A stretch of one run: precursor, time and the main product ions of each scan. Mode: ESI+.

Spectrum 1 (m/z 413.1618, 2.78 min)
> 107.049 13%
> 121.031 4%
> 248.105 6%
> 252.102 4%
> 261.104 10%
> 294.115 6%
> 367.144 100%
> 368.146 24%

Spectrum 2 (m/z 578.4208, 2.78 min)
> 107.088 4%
> 114.091 12%
> 124.114 7%
> 126.127 5%
> 145.050 4%
> 145.106 6%
> 147.117 5%
> 149.136 4%
> 151.112 5%
> 159.118 11%
> 161.131 35%
> 162.127 5%
> 164.148 6%
> 173.133 8%
> 185.138 6%
> 195.046 4%
> 255.213 100%
> 256.215 24%
> 273.229 4%
> 274.218 4%
> 399.341 6%
> 435.220 7%
> 435.273 21%
> 436.277 8%
> 468.109 4%
> 519.289 4%
> 560.392 45%
> 561.391 19%
> 562.374 4%

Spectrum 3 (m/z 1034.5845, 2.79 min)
> 127.038 44%
> 145.054 47%
> 207.071 29%
> 223.051 40%
> 255.216 44%
> 273.221 42%
> 398.335 31%
> 416.346 100%
> 417.358 47%
> 435.288 37%
> 622.035 59%

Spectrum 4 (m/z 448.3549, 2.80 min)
> 156.102 6%
> 159.118 4%
> 161.133 17%
> 255.213 18%
> 273.222 43%
> 274.225 8%
> 383.293 7%
> 430.332 100%
> 431.333 28%
> 432.335 5%

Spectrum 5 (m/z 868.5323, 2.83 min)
> 349.822 82%
> 408.189 100%
> 721.742 83%

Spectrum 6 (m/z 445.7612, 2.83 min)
> 128.072 4%
> 161.133 8%
> 255.212 6%
> 273.224 13%
> 412.324 3%
> 428.317 6%
> 430.331 100%
> 431.333 13%

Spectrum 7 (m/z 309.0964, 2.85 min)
> 167.078 6%
> 199.030 8%
> 206.086 45%
> 207.093 15%
> 218.066 6%
> 221.072 6%
> 234.080 7%
> 235.087 26%
> 263.084 100%
> 264.080 26%
> 281.092 14%

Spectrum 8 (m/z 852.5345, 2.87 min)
> 622.018 100%

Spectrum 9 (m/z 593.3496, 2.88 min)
> 122.100 4%
> 136.077 5%
> 137.055 4%
> 148.081 4%
> 166.086 10%
> 178.087 4%
> 213.107 4%
> 247.055 5%
> 285.157 6%
> 300.150 4%
> 301.158 8%
> 343.166 91%
> 344.171 100%
> 345.179 90%
> 346.189 13%
> 347.185 4%
> 363.048 4%
> 368.137 4%
> 374.235 5%
> 421.226 4%
> 422.242 8%
> 466.231 19%
> 467.222 6%
> 468.113 5%
> 468.250 69%
> 469.252 30%
> 470.255 38%
> 471.272 14%
> 533.188 5%
> 591.324 17%

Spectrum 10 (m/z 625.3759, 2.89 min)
> 344.173 3%
> 393.971 4%
> 455.990 3%
> 468.248 9%
> 475.994 3%
> 477.990 5%
> 540.006 13%
> 541.009 4%
> 558.018 5%
> 593.332 4%
> 622.029 100%
> 623.032 32%

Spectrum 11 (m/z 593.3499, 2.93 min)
> 343.166 53%
> 344.173 100%
> 345.177 20%
> 468.248 19%
> 469.255 15%

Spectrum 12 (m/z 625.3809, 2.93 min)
> 344.172 3%
> 393.971 3%
> 468.250 8%
> 475.994 3%
> 477.989 6%
> 540.007 14%
> 541.010 4%
> 558.017 4%
> 593.332 5%
> 622.029 100%
> 623.032 32%

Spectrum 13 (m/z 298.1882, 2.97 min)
> 108.080 10%
> 122.099 8%
> 124.077 9%
> 126.092 30%
> 134.098 12%
> 136.078 6%
> 148.076 8%
> 152.071 35%
> 160.075 11%
> 166.087 63%
> 167.091 8%
> 178.087 32%
> 180.103 42%
> 194.084 6%
> 197.104 6%
> 198.117 9%
> 199.122 8%
> 211.124 33%
> 212.131 32%
> 213.138 41%
> 214.144 7%
> 224.133 6%
> 225.139 39%
> 226.148 18%
> 227.152 9%
> 239.157 6%
> 257.129 9%
> 267.149 14%
> 269.130 9%
> 270.135 16%
> 271.146 25%
> 272.151 32%
> 273.155 10%
> 283.145 7%
> 285.160 100%
> 286.164 19%

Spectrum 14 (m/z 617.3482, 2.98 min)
> 134.098 5%
> 148.075 22%
> 158.096 8%
> 190.085 35%
> 191.087 4%
> 202.084 80%
> 203.091 8%
> 281.161 10%
> 313.150 5%
> 315.168 44%
> 316.175 7%
> 323.176 4%
> 325.153 7%
> 327.168 32%
> 328.172 9%
> 345.183 10%
> 346.190 4%
> 367.163 28%
> 368.169 6%
> 401.139 9%
> 402.140 6%
> 448.258 8%
> 449.260 4%
> 470.263 13%
> 471.271 4%
> 477.991 5%
> 492.247 100%
> 493.251 27%
> 494.247 7%
> 508.214 8%
> 509.216 4%
> 540.009 13%
> 558.012 5%
> 573.345 4%
> 595.353 8%
> 596.358 6%

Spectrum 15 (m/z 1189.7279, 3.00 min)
> 470.267 10%
> 471.272 3%
> 593.334 5%
> 595.349 100%
> 596.352 58%
> 597.352 9%

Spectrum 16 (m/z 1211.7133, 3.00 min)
> 327.170 4%
> 367.150 4%
> 470.263 8%
> 492.244 11%
> 493.247 5%
> 595.358 15%
> 596.351 18%
> 617.180 7%
> 617.330 100%
> 618.248 4%
> 618.333 43%
> 619.336 25%
> 641.321 4%

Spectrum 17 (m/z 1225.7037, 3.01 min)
> 470.259 7%
> 483.155 5%
> 593.326 6%
> 595.351 100%
> 596.351 30%
> 597.348 6%
> 617.314 6%
> 618.319 5%
> 633.297 16%
> 634.307 5%
> 1041.482 5%
> 1221.996 18%
> 1222.979 10%
> 1224.014 5%

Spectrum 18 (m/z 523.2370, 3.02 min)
> 107.050 35%
> 108.054 3%
> 188.070 9%
> 236.108 38%
> 237.114 7%
> 250.124 3%
> 252.104 8%
> 271.142 3%
> 272.154 9%
> 294.113 100%
> 295.117 18%
> 340.132 4%
> 400.154 26%
> 401.157 8%

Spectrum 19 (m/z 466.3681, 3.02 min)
> 100.075 7%
> 109.102 7%
> 128.074 6%
> 156.108 5%
> 159.120 7%
> 161.104 8%
> 161.134 22%
> 173.130 7%
> 209.098 8%
> 215.035 5%
> 218.108 5%
> 255.188 5%
> 255.213 22%
> 262.143 5%
> 266.093 6%
> 273.222 63%
> 274.224 8%
> 275.153 6%
> 321.192 6%
> 324.849 6%
> 383.289 12%
> 398.091 5%
> 430.290 13%
> 430.331 100%
> 431.334 18%
> 432.340 7%
> 441.197 6%
> 448.340 16%

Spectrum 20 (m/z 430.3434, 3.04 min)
> 100.076 15%
> 107.090 3%
> 114.091 3%
> 116.070 3%
> 121.068 5%
> 128.072 100%
> 133.100 4%
> 140.111 8%
> 145.103 4%
> 147.115 7%
> 149.131 4%
> 156.106 13%
> 159.119 6%
> 161.135 35%
> 162.139 6%
> 165.092 5%
> 166.024 4%
> 173.137 4%
> 187.149 5%
> 213.167 5%
> 215.175 6%
> 255.214 21%
> 256.215 3%
> 273.224 23%
> 368.233 5%
> 412.253 9%
> 412.319 9%
> 413.327 3%

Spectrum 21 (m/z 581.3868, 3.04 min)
> 107.088 5%
> 122.096 7%
> 152.110 15%
> 166.084 5%
> 180.101 11%
> 185.119 4%
> 287.188 4%
> 331.203 41%
> 332.209 7%
> 337.249 6%
> 379.167 4%
> 430.097 4%
> 433.098 5%
> 456.286 100%
> 457.290 36%
> 458.279 8%
> 579.342 4%

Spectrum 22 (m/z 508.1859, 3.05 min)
> 94.070 5%
> 110.071 8%
> 161.055 8%
> 182.059 7%
> 190.959 8%
> 225.063 6%
> 227.084 20%
> 255.082 14%
> 263.077 11%
> 281.095 11%
> 291.076 32%
> 294.109 7%
> 299.098 18%
> 300.075 5%
> 309.089 100%
> 310.092 21%
> 327.099 36%
> 328.122 5%
> 365.145 5%
> 418.128 7%
> 444.153 7%
> 445.155 6%
> 454.133 6%
> 490.165 13%
> 491.160 7%

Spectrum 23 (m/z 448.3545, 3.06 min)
> 128.072 20%
> 161.134 6%
> 255.211 3%
> 273.222 5%
> 430.331 100%
> 431.334 29%
> 432.336 4%

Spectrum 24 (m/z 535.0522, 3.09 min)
> 119.015 6%
> 120.083 7%
> 126.039 7%
> 188.077 39%
> 189.078 12%
> 253.953 7%
> 278.983 8%
> 279.993 6%
> 290.101 5%
> 293.970 19%
> 294.961 5%
> 302.192 6%
> 302.988 100%
> 303.996 15%
> 304.988 8%
> 319.993 10%
> 320.998 6%
> 338.234 6%
> 346.984 6%
> 348.975 35%
> 349.975 9%
> 410.124 5%
> 454.165 6%

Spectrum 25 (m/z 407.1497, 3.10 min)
> 258.033 20%
> 259.032 3%
> 260.031 7%
> 286.027 100%
> 287.031 21%
> 288.026 30%
> 289.029 6%
> 318.053 20%
> 319.056 5%
> 320.052 5%
> 362.082 5%
> 364.092 4%

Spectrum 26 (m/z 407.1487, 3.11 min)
> 258.034 21%
> 260.030 5%
> 286.027 100%
> 287.030 14%
> 288.025 26%
> 318.053 20%
> 320.050 5%

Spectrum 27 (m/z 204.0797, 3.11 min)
> 139.052 30%
> 149.013 25%
> 160.096 16%
> 161.019 29%
> 162.020 21%
> 166.065 15%
> 167.048 20%
> 167.073 100%
> 171.059 18%
> 175.033 54%
> 176.032 17%
> 177.027 30%
> 187.028 15%
> 189.020 47%
> 191.008 26%
> 194.059 15%
> 195.067 24%
> 200.020 23%

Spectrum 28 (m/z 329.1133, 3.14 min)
> 107.046 10%
> 118.939 5%
> 128.105 5%
> 133.066 13%
> 151.043 6%
> 163.042 10%
> 179.034 9%
> 191.035 100%
> 192.036 10%
> 217.049 6%
> 311.100 11%

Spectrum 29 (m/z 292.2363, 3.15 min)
> 107.075 9%
> 108.080 6%
> 120.081 15%
> 134.096 11%
> 153.079 4%
> 163.135 9%
> 176.143 13%
> 190.133 4%
> 229.082 5%
> 245.099 5%
> 246.223 27%
> 274.216 100%
> 275.222 27%

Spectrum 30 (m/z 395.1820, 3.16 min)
> 137.058 6%
> 189.105 8%
> 205.089 8%
> 216.078 6%
> 243.088 100%
> 244.064 6%
> 244.094 36%
> 267.126 6%
> 272.131 6%
> 288.121 50%
> 289.126 10%
> 337.201 7%
> 339.220 6%

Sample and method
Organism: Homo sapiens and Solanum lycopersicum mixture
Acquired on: maXis
Preparation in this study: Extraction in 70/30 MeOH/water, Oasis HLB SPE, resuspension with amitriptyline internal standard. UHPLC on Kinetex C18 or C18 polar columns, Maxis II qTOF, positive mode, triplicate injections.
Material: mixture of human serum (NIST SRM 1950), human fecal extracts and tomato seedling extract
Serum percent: 50
Extract: 70/30 methanol/water, SPE Oasis HLB
Study: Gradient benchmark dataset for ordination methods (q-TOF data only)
